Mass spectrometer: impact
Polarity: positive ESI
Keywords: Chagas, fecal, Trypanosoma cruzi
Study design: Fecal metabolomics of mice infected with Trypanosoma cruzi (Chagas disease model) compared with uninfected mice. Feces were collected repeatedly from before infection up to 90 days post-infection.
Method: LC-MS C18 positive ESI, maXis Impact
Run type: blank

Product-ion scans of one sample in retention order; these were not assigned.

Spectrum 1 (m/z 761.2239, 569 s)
438.292 100
496.334 97
409.270 85
467.311 84
679.459 84
175.136 81
117.095 81
737.503 80
525.357 73
447.297 71
505.338 69
563.376 64
621.420 62
389.252 58
467.814 55
186.128 55
583.395 54
380.250 52
438.792 52
496.835 50
157.127 50
612.417 49

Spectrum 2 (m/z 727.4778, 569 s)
727.475 100
87.049 24
203.132 5
200.124 5
157.127 4
145.090 4
233.174 3
704.970 3
261.174 3
724.501 2
117.099 2
175.135 2
409.269 2
705.470 2
704.473 2
724.833 2
115.080 2
707.459 2
431.275 2
475.294 2
461.284 2
418.257 2

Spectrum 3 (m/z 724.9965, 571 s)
87.049 100
721.994 37
203.131 30
721.742 29
721.495 23
117.096 22
175.137 13
722.232 12
261.172 12
115.081 11
704.467 10
186.128 10
722.489 10
255.159 8
475.296 8
721.249 8
200.124 7
526.350 7
145.088 7
99.084 7
417.248 6
233.182 6

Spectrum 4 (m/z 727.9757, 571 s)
727.977 100
87.049 26
203.134 8
704.473 6
261.173 3
359.207 3
145.090 3
707.472 3
117.095 2
591.379 2
649.419 2
694.463 2
704.988 2
88.051 2
197.117 2
438.291 2
710.479 2
583.391 2
200.124 2
255.160 2
371.238 2
373.235 2

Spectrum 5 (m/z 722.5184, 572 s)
87.049 100
175.138 20
720.989 17
203.131 16
117.098 15
233.178 15
704.479 12
409.270 10
319.220 10
475.301 8
591.382 8
438.293 8
548.361 7
418.254 7
704.976 7
313.201 7
497.345 7
200.128 7
291.218 7
504.334 6
255.159 6
649.424 6

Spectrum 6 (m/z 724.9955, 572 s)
87.048 100
721.736 44
721.483 42
203.132 37
721.987 27
145.091 21
704.468 21
417.252 16
175.136 16
157.126 15
117.095 14
200.124 14
721.237 13
722.237 13
99.083 12
438.293 12
704.976 12
261.174 11
233.176 10
725.001 8
133.088 8
467.319 8

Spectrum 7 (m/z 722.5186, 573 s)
87.049 100
117.095 30
720.991 25
133.089 20
233.178 19
475.291 18
203.133 17
200.124 16
704.474 13
99.086 13
81.035 13
258.169 12
115.078 12
719.500 12
720.488 12
319.222 11
409.270 11
145.088 11
496.337 11
583.395 10
137.113 10
592.369 10

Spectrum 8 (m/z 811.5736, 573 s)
175.137 100
117.095 80
99.085 67
157.124 53
233.178 52
395.254 49
569.378 46
496.333 43
215.149 42
482.321 41
453.299 40
186.130 40
525.355 40
467.312 40
737.511 39
795.544 39
583.401 39
115.079 39
767.508 39
438.287 37
540.357 37
621.417 37

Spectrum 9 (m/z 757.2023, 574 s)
117.095 100
679.461 67
175.136 65
505.335 65
447.294 62
621.418 59
737.503 55
467.312 50
496.334 49
233.177 45
389.250 42
87.049 40
525.354 39
438.291 38
563.376 37
409.270 34
186.129 32
380.250 29
157.126 29
99.085 28
554.371 25
108.090 23

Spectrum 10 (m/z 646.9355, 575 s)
646.933 100
157.126 16
623.430 16
623.931 11
496.337 9
411.273 9
429.275 7
583.390 7
439.291 6

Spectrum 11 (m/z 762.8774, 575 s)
117.095 100
447.295 94
438.291 82
737.501 80
496.331 77
505.335 73
621.417 72
467.312 71
679.460 70
409.271 70
563.376 62
175.136 58
554.372 57
233.177 57
389.253 55
380.251 53
186.128 52
496.832 49
525.353 48
157.126 41
583.399 39
467.811 39

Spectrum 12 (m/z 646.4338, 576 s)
646.429 100
157.125 7
554.386 7
623.422 5
623.939 5
184.891 5
233.175 5
467.314 5
555.389 4
115.078 4
580.727 4
389.245 4

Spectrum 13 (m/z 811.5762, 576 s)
117.095 100
157.125 39
233.180 38
467.315 37
175.136 35
453.294 35
679.458 34
737.503 33
186.128 33
115.079 32
569.379 31
424.272 30
438.289 28
108.091 28
767.522 27
447.296 26
99.086 26
505.333 24
563.377 24
795.541 24
621.417 23
496.335 23

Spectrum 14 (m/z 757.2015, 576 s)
117.095 100
447.295 69
175.137 68
467.314 56
563.375 55
621.422 53
737.503 52
496.334 50
679.462 49
505.340 48
186.129 46
233.177 46
438.290 39
157.126 34
380.248 32
525.355 32
115.080 31
389.254 31
99.085 29
108.090 28
87.050 27
554.371 26

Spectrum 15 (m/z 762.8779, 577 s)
117.095 100
438.293 84
409.269 84
737.502 80
447.295 79
467.312 76
496.330 76
525.353 71
175.137 71
563.378 70
621.418 68
679.459 63
389.252 63
505.338 55
554.370 50
380.248 46
496.834 43
233.179 43
157.127 43
438.793 43
115.080 42
99.085 40

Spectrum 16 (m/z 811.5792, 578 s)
117.095 100
175.136 77
737.506 53
157.126 52
233.177 46
482.316 41
424.276 39
795.552 34
447.295 32
621.416 32
540.358 32
115.080 29
651.430 28
99.084 28
525.351 27
535.347 27
438.787 27
186.129 25
467.314 25
511.340 25
489.324 25
395.254 24

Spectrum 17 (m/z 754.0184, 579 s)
87.048 100
117.095 64
175.139 60
505.333 31
157.127 29
203.131 27
438.290 26
621.421 26
447.294 24
679.456 24
409.268 24
389.253 23
467.315 22
737.501 22
115.077 21
99.085 21
233.179 21
291.221 21
380.250 21
525.356 20
496.331 19
108.090 17

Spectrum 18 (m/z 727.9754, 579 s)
727.977 100
87.049 31
117.096 15
175.135 10
157.127 9
704.974 9
108.091 8
261.171 8
724.755 8
725.480 6
533.330 6
229.151 6
349.254 6
725.147 6
475.308 6
233.177 5
371.244 5
115.082 5
649.422 5
641.453 5
685.203 5
417.262 5

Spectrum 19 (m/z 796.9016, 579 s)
793.492 100
117.095 97
447.294 97
175.137 94
233.178 74
467.314 73
679.469 72
737.505 60
431.283 58
186.127 50
373.236 50
505.336 50
99.086 47
563.379 46
115.079 44
794.523 44
518.348 44
313.204 42
781.528 42
496.337 42
157.125 41
291.217 41

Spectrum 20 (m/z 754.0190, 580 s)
87.049 100
117.096 39
203.130 33
175.137 27
233.179 26
99.086 21
467.313 21
157.126 20
496.336 20
447.295 19
389.253 19
679.461 19
563.378 18
115.079 17
108.089 17
505.336 15
525.351 15
737.499 15
621.417 14
438.294 14
380.251 13
438.792 13

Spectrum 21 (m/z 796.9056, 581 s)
117.096 100
793.498 68
233.180 63
157.127 61
87.049 56
175.136 56
518.343 52
99.084 52
525.358 42
467.315 42
679.452 42
460.301 42
794.215 41
737.509 39
433.274 38
793.881 38
489.319 37
496.327 37
389.251 36
794.536 36
607.402 35
137.112 34

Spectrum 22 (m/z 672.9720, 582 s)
669.936 100
669.431 84
670.434 47
175.138 42
117.094 38
99.087 33
438.294 30
525.357 28
115.080 28
87.049 26
554.380 24
157.127 24
496.332 24
541.348 23
447.290 23
518.340 23
453.302 22
540.355 22
505.331 21
425.261 21
652.452 19
467.810 19

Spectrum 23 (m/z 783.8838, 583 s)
783.874 100
117.096 29
467.313 25
409.269 24
496.332 24
764.524 23
525.354 20
764.191 16
563.379 15
175.136 14
737.501 13
87.048 13
505.340 13
438.292 12
554.371 12
764.865 12
447.295 12
438.794 11
233.179 11
679.464 11
525.852 10
186.127 10

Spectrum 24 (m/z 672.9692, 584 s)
669.431 100
669.933 72
157.126 71
117.096 56
670.438 55
525.356 40
496.332 32
554.374 31
175.137 31
99.084 31
438.285 30
467.306 30
447.302 28
511.335 28
108.090 27
380.248 27
389.255 26
429.280 25
621.422 24
670.944 24
518.338 23
525.851 23

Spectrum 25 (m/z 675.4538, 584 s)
675.449 100
673.710 26
157.128 14
673.461 10
467.308 8
663.447 8
525.347 8
117.094 8
115.079 8
380.253 7
541.352 7
621.417 7
652.453 7
447.292 7
496.332 7
525.853 7
429.280 7
438.291 7
505.331 7
627.422 6
99.084 6
431.288 6

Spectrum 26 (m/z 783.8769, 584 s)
783.874 100
764.531 31
467.312 27
409.268 23
496.335 23
117.095 22
447.296 21
764.193 21
175.138 21
525.352 21
438.293 19
679.460 19
87.049 18
409.773 17
380.249 15
737.503 15
389.253 14
764.857 14
467.812 12
554.372 12
554.878 12
738.503 11

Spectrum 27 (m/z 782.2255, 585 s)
779.203 100
779.538 67
778.871 64
467.308 24
117.095 22
233.179 22
447.296 22
438.289 21
175.137 20
505.335 18
157.126 18
87.049 18
737.501 17
779.866 17
563.376 17
409.270 16
389.256 16
679.458 16
621.427 16
525.354 16
496.331 15
764.525 14

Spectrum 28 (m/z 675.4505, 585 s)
675.449 100
673.709 27
673.466 19
157.127 16
496.330 11
175.139 10
525.353 9
554.873 8
99.085 7
569.374 7
583.392 7
453.293 6
612.423 6
563.389 6
467.306 6
438.792 6
657.439 6
577.379 6
431.289 5
429.284 5
438.287 5
583.901 5

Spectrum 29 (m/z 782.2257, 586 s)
779.204 100
778.867 81
779.539 79
87.048 76
117.094 49
175.136 45
233.179 44
779.872 42
496.335 40
525.350 37
389.252 36
621.416 33
764.531 32
447.294 32
409.273 32
505.334 30
679.457 29
157.128 27
467.312 25
563.376 24
438.288 24
737.506 23

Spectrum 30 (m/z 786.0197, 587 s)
783.877 100
783.543 76
784.211 74
786.018 69
87.049 18
764.534 13
783.201 7
438.792 7
782.861 7
233.177 6
438.295 6
764.868 6
203.130 6
496.839 6
525.857 6
764.190 6
117.095 5
447.291 5
409.270 4
467.312 4
467.816 4
563.379 4

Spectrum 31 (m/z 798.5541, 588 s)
798.553 100
117.094 16
795.543 15
175.137 12
433.278 10
525.355 10
781.534 10
460.306 10
431.281 9
447.292 9
157.126 9
796.557 9
496.334 9
563.380 8
489.328 8
409.274 8
518.345 8
233.178 8
607.404 8
737.503 7
402.266 7
467.313 7

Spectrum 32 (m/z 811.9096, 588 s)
175.137 100
117.096 84
482.317 59
511.336 54
424.276 53
157.125 52
569.385 52
447.290 51
233.180 49
540.359 48
395.253 46
767.513 45
99.087 45
795.546 45
505.335 44
496.330 43
627.421 42
737.499 42
467.309 40
438.292 38
679.461 37
569.883 35

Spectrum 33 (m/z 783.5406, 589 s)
783.539 100
87.049 45
117.095 28
438.290 25
467.310 22
409.269 19
496.331 18
447.297 18
679.455 18
737.505 16
505.335 16
175.136 15
380.249 15
583.396 14
525.353 14
203.130 12
554.375 12
621.422 12
233.179 12
563.384 11
764.526 11
496.837 11

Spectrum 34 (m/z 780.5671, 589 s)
87.048 100
778.867 77
467.312 60
438.292 52
447.292 50
175.136 50
117.095 48
525.355 47
679.461 44
496.331 42
583.393 34
380.249 33
233.178 30
157.122 29
438.796 28
99.084 28
737.506 27
186.129 27
389.251 26
621.418 26
554.376 25
467.814 25

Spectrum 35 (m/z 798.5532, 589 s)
798.548 100
117.095 19
795.545 17
489.324 13
175.135 13
99.083 12
525.352 12
460.305 11
737.505 10
438.287 9
447.293 9
679.466 9
518.341 9
549.357 8
431.287 8
467.311 7
505.343 7
233.178 7
402.268 7
433.279 7
409.267 7
621.421 7

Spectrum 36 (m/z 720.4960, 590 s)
720.496 100
157.126 73
117.096 55
175.136 55
496.325 51
186.129 47
718.477 42
233.178 42
115.079 34
99.085 33
544.071 32
87.050 31
409.270 31
410.260 30
467.314 30
680.472 30
641.434 29
504.330 28
679.461 28
432.274 27
612.920 26
525.349 26

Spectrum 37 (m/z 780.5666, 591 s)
87.049 100
117.095 74
175.136 55
467.312 53
438.291 52
447.296 52
778.871 51
563.378 48
525.354 44
233.178 41
737.506 40
679.463 39
496.332 39
389.252 38
505.338 37
621.421 35
612.419 33
380.247 32
496.834 31
409.268 31
554.377 31
438.796 30

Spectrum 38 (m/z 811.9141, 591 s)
117.096 100
175.136 59
157.126 51
87.048 47
795.555 41
115.079 40
467.315 40
233.178 37
482.320 35
438.291 35
737.503 33
496.332 30
569.373 29
540.360 29
540.855 28
380.249 28
99.085 27
419.269 27
291.218 26
547.364 26
764.865 26
186.127 25

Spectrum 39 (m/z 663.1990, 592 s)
663.201 100
525.365 19
489.328 16
380.248 15
409.274 15
496.335 14
467.309 13
606.394 13
577.882 12
612.408 12
432.279 12
467.815 12
402.761 12
519.332 12
175.138 11
621.414 11
661.460 11
548.359 10
81.035 10
371.241 10
438.793 10
117.095 9

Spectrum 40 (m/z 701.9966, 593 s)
699.470 100
699.723 86
699.971 86
698.459 49
698.965 45
700.230 33
157.128 29
699.218 25
226.955 21
700.489 17
117.096 16
133.091 12
87.049 11
175.137 10
99.082 10
519.354 10
576.395 10
681.474 9
700.449 9
554.382 8
233.177 8
683.455 8

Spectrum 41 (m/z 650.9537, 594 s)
648.439 100
438.291 69
649.423 64
497.336 60
438.797 51
389.252 47
525.357 47
583.385 46
99.085 45
584.393 45
431.285 43
647.405 43
467.817 41
410.260 40
468.298 40
381.241 37
525.851 34
391.230 34
467.305 34
562.873 34
409.269 33
507.319 33

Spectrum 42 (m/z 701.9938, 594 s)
699.726 100
699.471 79
698.961 73
699.974 62
700.228 52
157.127 42
698.454 38
700.478 31
699.228 29
226.955 20
175.136 17
117.095 13
681.471 11
685.210 10
545.375 10
115.078 9
679.466 8
681.978 8
429.281 8
496.335 8
435.286 8
562.369 8

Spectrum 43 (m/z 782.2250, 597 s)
117.095 100
496.335 92
467.314 87
175.138 85
525.355 85
87.049 72
409.272 72
447.294 72
438.287 67
233.177 65
737.502 64
505.337 63
563.376 62
389.255 62
621.418 60
679.460 59
554.372 56
380.248 51
157.127 47
467.813 46
496.834 44
438.791 42

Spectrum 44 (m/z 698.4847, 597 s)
87.048 100
157.125 60
175.138 51
695.230 47
117.094 39
233.180 38
695.975 34
226.957 31
695.469 30
696.462 26
563.387 26
438.290 26
99.084 25
115.080 25
696.225 25
417.269 25
490.310 25
577.373 24
460.303 23
695.728 22
641.437 22
467.312 21

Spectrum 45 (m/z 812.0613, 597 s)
87.048 100
175.136 55
203.132 52
117.096 45
99.084 30
157.128 28
424.274 24
115.079 23
200.124 23
569.380 22
233.178 22
679.456 21
554.376 19
627.417 18
583.393 16
651.430 16
482.821 15
186.126 15
621.422 15
389.253 14
319.216 14
598.396 14

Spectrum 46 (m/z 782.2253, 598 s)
117.095 100
467.311 89
737.504 76
447.295 73
175.137 72
679.458 69
438.291 66
496.330 66
525.353 66
409.268 65
563.378 60
505.337 60
554.373 59
186.128 59
621.424 56
233.177 53
389.253 53
87.049 52
380.250 48
496.834 46
409.772 45
467.815 44

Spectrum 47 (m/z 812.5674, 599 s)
87.049 100
117.096 40
203.132 38
175.136 37
115.079 30
157.126 25
233.178 23
467.311 23
99.086 20
525.351 18
795.544 17
482.321 17
419.262 15
453.292 15
737.496 14
261.173 13
511.344 13
313.203 13
482.826 12
186.130 12
438.284 12
547.867 12

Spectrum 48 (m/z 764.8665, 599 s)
764.864 100
467.312 24
438.291 21
409.269 20
447.294 20
117.095 19
496.332 19
737.504 18
525.359 17
175.136 16
380.250 15
467.811 14
563.380 14
186.127 13
505.337 12
621.425 12
409.775 12
612.420 11
525.857 11
389.255 11
583.399 11
496.839 11

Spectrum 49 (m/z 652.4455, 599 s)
652.445 100
467.316 23
438.795 15
409.270 14
525.353 14
605.402 12
438.289 12
496.332 12
380.245 11
87.050 11
99.087 10
157.127 10
410.269 10
467.814 9
431.285 9
447.292 9
649.440 9
233.182 8
583.399 8
518.354 8
331.206 7
563.381 7

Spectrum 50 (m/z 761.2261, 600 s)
117.095 100
447.299 86
467.313 85
175.136 81
409.270 69
554.378 67
496.336 56
505.333 56
758.010 54
496.834 53
438.289 53
737.502 52
621.417 48
758.269 47
525.358 45
186.128 43
467.813 43
583.400 43
525.857 38
679.462 38
438.793 37
389.255 36

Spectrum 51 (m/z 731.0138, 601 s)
727.976 100
728.487 84
727.481 75
157.127 55
117.094 53
99.085 45
175.138 37
710.479 37
729.001 28
612.415 23
446.280 22
729.248 22
621.422 22
496.336 18
688.726 18
710.977 18
468.307 17
505.327 17
577.385 16
710.741 16
525.862 15
233.175 14

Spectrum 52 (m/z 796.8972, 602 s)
175.137 100
117.095 75
547.361 61
409.274 59
438.288 57
496.331 56
489.326 55
99.085 54
380.247 52
737.513 51
679.465 50
563.382 50
233.179 48
467.314 48
431.280 47
157.127 45
460.303 45
607.406 44
781.529 43
186.128 43
389.254 43
723.484 43

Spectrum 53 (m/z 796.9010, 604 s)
117.095 100
438.291 66
175.137 64
431.283 64
157.125 63
447.294 51
489.326 48
679.459 47
460.301 46
99.084 46
518.350 45
496.335 45
433.282 41
518.846 40
389.252 40
409.271 39
467.314 37
563.379 37
402.258 36
380.250 36
233.179 36
525.353 35

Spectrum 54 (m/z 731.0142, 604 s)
727.977 100
727.479 51
728.491 42
157.125 35
710.984 26
175.137 21
710.478 16
117.095 16
409.271 14
99.086 13
226.954 12
554.380 12
688.468 12
177.125 11
728.745 11
115.079 11
233.174 10
431.270 9
320.869 9
728.253 9
487.329 8
215.168 8

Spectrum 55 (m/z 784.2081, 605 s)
784.211 100
467.312 25
496.333 23
438.290 22
525.353 19
409.269 19
505.336 17
554.375 17
737.505 17
447.296 15
117.094 14
175.136 13
679.461 13
389.252 13
438.795 12
467.814 12
583.395 12
554.874 11
563.379 11
525.855 11
186.129 11
380.249 10

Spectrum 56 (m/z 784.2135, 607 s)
784.212 100
467.312 20
496.333 19
438.292 17
409.270 16
525.355 14
737.502 14
679.462 14
447.295 13
175.137 13
505.336 13
554.376 13
380.250 12
438.793 12
583.397 11
117.095 11
389.254 11
621.423 11
496.837 10
563.377 10
409.774 10
612.417 9

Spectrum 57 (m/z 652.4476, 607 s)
652.446 100
467.313 19
438.292 18
186.126 14
554.377 13
447.294 12
584.384 12
380.250 11
409.264 11
526.356 10
641.450 10
460.303 10
649.432 10
496.834 10
583.387 9
496.327 9
621.428 9
525.861 9
554.879 9
117.095 9
468.801 8
175.137 8

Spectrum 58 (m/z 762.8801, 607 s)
117.095 100
409.272 67
447.293 66
496.333 64
233.182 60
563.381 59
737.499 57
679.461 54
525.352 52
505.332 51
157.127 49
389.257 48
438.289 47
467.313 46
467.815 43
621.414 38
438.791 37
175.137 37
371.245 37
525.854 36
680.468 35
226.960 32

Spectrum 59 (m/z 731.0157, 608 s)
727.982 100
157.128 83
728.481 75
727.476 69
117.095 44
710.479 37
728.984 37
447.296 32
710.733 31
99.086 24
115.079 23
175.135 21
505.332 20
81.036 19
215.146 18
87.049 17
710.988 17
177.117 16
525.848 16
729.482 16
525.355 15
233.174 15

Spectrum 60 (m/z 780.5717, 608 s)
117.095 100
467.312 99
438.291 96
409.269 82
447.293 78
525.354 77
175.136 77
496.332 76
505.338 70
737.502 66
583.398 62
563.378 61
554.376 57
525.854 53
389.253 52
380.249 50
438.793 50
467.811 50
621.419 48
87.049 47
679.464 46
233.178 45
